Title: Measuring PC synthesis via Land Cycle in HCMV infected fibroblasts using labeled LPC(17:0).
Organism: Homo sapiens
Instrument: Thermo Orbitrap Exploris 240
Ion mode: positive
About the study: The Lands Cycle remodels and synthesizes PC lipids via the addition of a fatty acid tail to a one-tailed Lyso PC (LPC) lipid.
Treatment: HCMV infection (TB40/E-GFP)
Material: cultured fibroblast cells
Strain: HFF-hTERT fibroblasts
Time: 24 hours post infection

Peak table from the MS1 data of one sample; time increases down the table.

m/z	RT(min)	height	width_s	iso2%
836.770	11.39	8.2e4	7	-
794.723	11.40	7.4e5	7	19
799.679	11.41	2.5e5	8	16
868.739	11.42	7.0e4	9	-
766.744	11.42	6.9e4	4	-
832.739	11.44	2.3e5	16	-
845.742	11.44	8.1e4	18	-
954.848	11.45	4.5e5	6	-
940.830	11.45	1.4e5	8	-
870.755	11.46	6.8e5	6	-
875.710	11.46	2.0e5	7	-
844.739	11.49	1.2e5	16	-
825.694	11.51	3.4e5	8	-
827.701	11.51	7.1e4	9	-
782.723	11.52	6.6e5	6	14
938.817	11.52	3.2e5	9	-
924.784	11.52	1.4e5	7	18
862.786	11.52	1.1e5	9	-
966.848	11.53	5.5e5	10	-
866.817	11.53	5.3e5	5	21
917.699	11.53	1.5e5	6	31
923.781	11.53	1.5e5	10	-
787.679	11.53	1.4e5	5	-
852.797	11.53	8.4e4	9	-
825.770	11.53	7.8e4	9	-
952.832	11.54	1.2e5	13	-
826.698	11.55	1.8e5	9	-
863.789	11.56	7.0e4	11	-
772.697	11.57	7.0e5	4	14
688.603	11.57	5.4e5	4	17
693.558	11.57	4.0e5	4	19
758.681	11.57	1.4e5	4	-
1048.930	11.57	1.1e5	4	-
924.838	11.57	8.3e4	5	-
964.835	11.58	2.5e5	5	-
610.410	11.58	7.5e4	119	-
916.832	11.60	2.8e5	11	-
1499.411	11.60	2.7e5	4	91
1498.409	11.60	1.8e5	4	-
859.758	11.60	9.5e4	16	-
